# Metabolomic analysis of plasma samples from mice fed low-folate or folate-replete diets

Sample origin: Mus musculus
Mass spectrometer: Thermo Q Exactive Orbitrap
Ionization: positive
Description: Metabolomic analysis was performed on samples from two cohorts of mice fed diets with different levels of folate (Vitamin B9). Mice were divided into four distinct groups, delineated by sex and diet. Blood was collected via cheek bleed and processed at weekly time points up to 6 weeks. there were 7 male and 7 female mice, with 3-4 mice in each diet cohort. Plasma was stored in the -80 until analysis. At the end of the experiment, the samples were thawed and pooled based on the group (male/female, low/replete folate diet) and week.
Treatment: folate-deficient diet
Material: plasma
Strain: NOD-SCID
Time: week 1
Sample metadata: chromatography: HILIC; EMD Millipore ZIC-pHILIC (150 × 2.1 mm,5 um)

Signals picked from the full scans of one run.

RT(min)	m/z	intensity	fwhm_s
7.19	910.683	3.8e5	8
7.19	159.113	3.7e5	17
7.19	178.107	3.7e5	13
7.19	283.126	2.8e5	15
7.19	731.260	2.8e5	14
7.19	84.508	2.6e5	22
7.19	176.128	2.3e5	15
7.19	76.088	1.7e5	15
7.19	878.774	1.5e5	20
7.19	815.630	1.4e5	24
7.19	196.064	1.3e5	12
7.19	219.196	1.3e5	13
7.19	222.097	1.2e5	21
7.19	198.113	9.5e4	25
7.19	81.583	9.0e4	11
7.19	733.220	8.9e4	9
7.19	219.175	8.3e4	12
7.21	162.050	5.7e5	15
7.21	739.268	4.8e5	17
7.21	262.091	4.0e5	14
7.21	96.081	3.4e5	14
7.21	156.077	3.1e5	53
7.21	764.495	3.1e5	5
7.21	171.090	2.4e5	17
7.21	84.396	2.1e5	35
7.21	928.017	1.6e5	14
7.21	87.175	1.5e5	21
7.21	73.078	1.4e5	9
7.21	81.045	1.3e5	24
7.21	90.177	1.3e5	12
7.21	199.169	1.2e5	11
7.21	92.732	1.2e5	18
7.21	422.184	1.1e5	19
7.21	192.074	9.2e4	13
7.23	834.817	7.2e5	15
7.23	876.995	4.3e5	5
7.23	123.097	3.9e5	12
7.23	768.907	3.4e5	42
7.23	910.432	2.7e5	17
7.23	90.066	2.6e5	25
